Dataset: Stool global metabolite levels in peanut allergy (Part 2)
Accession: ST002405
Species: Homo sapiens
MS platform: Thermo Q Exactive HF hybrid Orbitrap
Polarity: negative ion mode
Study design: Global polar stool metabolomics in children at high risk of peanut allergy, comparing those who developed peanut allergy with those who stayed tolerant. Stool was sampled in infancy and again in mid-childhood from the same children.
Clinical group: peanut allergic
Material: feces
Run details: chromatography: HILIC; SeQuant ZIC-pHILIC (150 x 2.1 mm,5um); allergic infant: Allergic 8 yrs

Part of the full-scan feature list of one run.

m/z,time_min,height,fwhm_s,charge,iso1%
131.0340,8.33,6.4e4,17,-,-
259.0929,8.33,6.2e4,22,-,-
203.1339,8.33,5.9e4,14,-,-
244.1187,8.35,1.7e5,29,-,-
293.1140,8.35,1.2e5,22,-,-
115.0755,8.35,1.0e5,26,-,-
214.0715,8.35,9.3e4,27,-,-
100.0390,8.35,5.6e4,16,-,-
281.0777,8.35,5.4e4,18,-,-
175.0242,8.35,5.1e4,17,-,-
259.1296,8.38,1.8e5,32,1,12
117.0547,8.38,6.1e4,23,-,-
239.1399,8.38,5.7e4,23,-,-
131.0706,8.40,1.3e5,13,-,-
149.0465,8.40,1.2e5,7,-,-
201.0511,8.40,7.7e4,19,-,-
121.5548,8.40,5.4e4,14,-,-
243.1142,8.40,5.2e4,15,-,-
139.0505,8.40,4.8e4,13,-,-
89.0384,8.40,4.1e4,55,-,-
113.0233,8.42,6.8e4,16,-,-
131.0342,8.42,6.2e4,7,-,-
115.0391,8.42,4.4e4,23,-,-
241.1752,8.45,1.4e5,16,1,15
147.0655,8.45,1.1e5,14,-,-
122.0652,8.45,8.8e4,19,-,-
165.0221,8.45,6.7e4,14,-,-
135.0655,8.45,5.6e4,17,-,-
289.0927,8.47,1.6e5,23,1,18
217.1075,8.47,1.5e5,22,-,-
157.0500,8.47,1.2e5,38,-,-
451.2556,8.47,8.0e4,28,-,-
159.0657,8.47,7.1e4,30,-,-
150.0389,8.47,5.8e4,9,-,-
120.0731,8.47,4.8e4,15,-,-
263.0897,8.47,4.7e4,14,-,-
294.1188,8.47,4.3e4,26,-,-
181.0864,8.50,2.7e5,16,1,8
235.0392,8.50,1.8e5,16,-,-
275.1498,8.50,8.4e4,17,-,-
